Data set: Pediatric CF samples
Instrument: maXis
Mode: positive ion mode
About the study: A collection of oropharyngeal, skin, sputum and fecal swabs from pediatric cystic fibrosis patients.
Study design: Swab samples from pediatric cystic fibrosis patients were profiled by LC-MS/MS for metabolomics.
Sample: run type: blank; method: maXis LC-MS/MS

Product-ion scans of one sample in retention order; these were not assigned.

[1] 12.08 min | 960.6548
|m/z|INTENSITY|
|-----|-----|
|958.1751|100|
|960.6562|86|
|957.6722|73|
|513.3937|49|
|958.6799|46|
|557.4175|27|
|117.0878|19|
|293.1358|16|
|514.3974|16|
|558.4250|14|
|559.4067|13|
|671.4537|13|
|486.3453|13|
|177.1089|12|
|466.3087|11|
|733.5232|9|
|958.7780|8|
|444.8172|8|
|397.2235|8|
|449.7670|8|
|149.0901|7|
|553.3470|7|
|165.0955|7|
|489.3386|7|
|488.8176|7|
|434.3156|7|
|957.8169|7|
|179.1184|7|

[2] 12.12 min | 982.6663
|m/z|INTENSITY|
|-----|-----|
|982.6693|100|
|980.1883|79|
|980.6869|72|
|979.6884|61|
|513.3922|57|
|557.4189|27|
|514.3947|19|
|558.4194|7|
|601.4395|6|
|485.8452|6|
|293.1370|6|
|444.7944|5|
|689.4901|5|
|690.4897|5|
|532.3434|5|
|488.3311|4|
|466.3063|4|
|389.2748|4|
|441.8098|4|
|273.1069|4|
|557.5267|4|
|472.8298|4|
|558.4730|4|
|444.2948|4|
|602.4464|3|
|980.9077|3|
|422.2813|3|

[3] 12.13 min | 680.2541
|m/z|INTENSITY|
|-----|-----|
|365.1334|100|
|337.1011|44|
|366.1368|21|
|338.1053|8|

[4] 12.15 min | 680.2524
|m/z|INTENSITY|
|-----|-----|
|365.1329|100|
|337.1026|42|
|366.1378|15|
|338.1055|8|

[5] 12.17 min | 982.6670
|m/z|INTENSITY|
|-----|-----|
|982.6650|100|
|980.1912|94|
|979.6844|70|
|980.6926|70|
|513.3899|51|
|557.4178|43|
|514.3936|19|
|558.4205|11|
|293.1356|8|
|508.3646|8|
|488.3139|7|
|444.2881|7|
|249.1056|7|
|149.0910|7|
|463.8226|5|
|645.4796|5|
|488.8294|5|
|559.4210|5|
|510.3336|5|
|601.4437|5|
|421.2458|5|
|177.1052|4|
|294.9349|4|

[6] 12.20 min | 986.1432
|m/z|INTENSITY|
|-----|-----|
|983.1656|100|
|982.6677|93|
|984.6428|60|
|982.1777|53|
|983.6697|47|
|513.3907|29|
|984.1729|27|
|986.1315|15|
|981.7031|13|
|514.4023|12|
|558.4371|11|
|557.4115|10|
|249.1074|8|
|488.3135|8|
|337.0983|7|
|355.1852|7|
|982.8483|6|
|983.0948|6|
|151.0666|5|
|429.3688|5|
|938.4691|5|
|247.8231|5|
|729.4837|5|
|390.2773|5|
|816.4673|5|
|579.2651|5|
|454.2997|5|
|601.4349|4|

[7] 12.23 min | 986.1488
|m/z|INTENSITY|
|-----|-----|
|982.1597|100|
|983.1735|98|
|984.6436|90|
|982.6617|69|
|983.6656|41|
|513.3920|32|
|984.1962|21|
|986.1465|17|
|510.3319|16|
|558.4331|14|
|514.3984|10|
|153.1626|10|
|215.0873|8|
|449.2333|6|
|981.2115|6|
|982.5864|6|
|295.1433|5|
|311.1536|5|
|758.9554|5|
|267.1217|5|
|403.2921|5|
|301.2169|5|
|857.6986|5|
|293.1367|5|
|489.3156|5|
|914.5834|5|
|235.1721|4|
|556.8801|4|

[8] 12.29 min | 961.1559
|m/z|INTENSITY|
|-----|-----|
|958.1788|100|
|961.1572|78|
|958.6901|67|
|513.3943|57|
|957.6744|53|
|557.4176|25|
|514.3948|23|
|959.1703|15|
|959.2072|14|
|444.7885|13|
|558.4400|13|
|249.1116|13|
|413.3730|12|
|293.1359|12|
|488.8191|11|
|365.1385|11|
|601.4462|10|
|274.1118|10|
|558.4097|10|
|508.3652|9|
|507.8566|8|
|645.4773|8|
|422.2761|7|
|223.1225|7|
|952.6499|7|
|165.0880|7|
|894.6995|7|
|510.3392|6|

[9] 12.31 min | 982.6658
|m/z|INTENSITY|
|-----|-----|
|982.6710|100|
|980.1871|98|
|980.6896|81|
|979.6859|79|
|513.3915|52|
|557.4225|31|
|514.3903|26|
|558.4199|13|
|485.8417|9|
|293.1364|8|
|163.1100|7|
|559.4272|7|
|422.7826|6|
|690.4857|5|
|486.3411|5|
|275.1102|4|
|355.1763|4|
|510.3239|4|
|273.1036|4|
|318.2091|4|
|411.7947|4|

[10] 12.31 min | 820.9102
|m/z|INTENSITY|
|-----|-----|
|117.0871|100|
|233.1696|76|
|175.1296|65|
|563.3660|36|
|87.0376|26|
|679.4479|23|
|157.1206|22|
|447.2888|20|
|215.1414|20|
|467.3082|19|
|389.2488|19|
|737.4888|18|
|564.3780|17|
|186.1231|17|
|367.2637|17|
|795.5384|17|
|817.6841|17|
|99.0753|16|
|369.2514|16|
|349.2544|15|
|231.1609|15|
|505.3504|14|
|476.3383|13|
|362.2595|13|
|326.2195|13|
|305.8793|13|
|340.2353|12|
|292.2144|12|

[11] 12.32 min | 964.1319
|m/z|INTENSITY|
|-----|-----|
|961.1570|100|
|962.6278|70|
|960.6534|62|
|961.6619|48|
|960.1436|42|
|513.3914|37|
|964.1360|22|
|557.4185|18|
|514.3913|13|
|444.2985|12|
|311.1458|11|
|165.0833|11|
|413.3814|10|
|205.1182|10|
|289.1426|9|
|563.3688|9|
|466.3167|8|
|465.3072|8|
|340.2792|8|
|333.2558|8|
|164.0796|7|
|293.1378|7|
|558.4150|7|
|962.1479|7|
|508.2630|7|
|917.7290|7|
|461.2421|7|
|515.3968|7|

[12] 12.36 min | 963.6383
|m/z|INTENSITY|
|-----|-----|
|960.6550|100|
|960.1561|59|
|961.1543|59|
|961.6594|46|
|963.6408|45|
|513.3972|33|
|514.3943|21|
|557.4215|19|
|293.1304|11|
|488.3267|11|
|165.0897|10|
|510.3459|10|
|210.1156|10|
|488.8121|9|
|558.4431|9|
|959.7214|8|
|960.9696|8|
|466.2858|8|
|241.1959|8|
|414.3769|7|
|217.1140|7|
|485.4370|7|
|290.1387|7|
|960.7643|7|
|445.7965|6|
|482.8905|6|
|420.8913|6|
|392.2077|6|
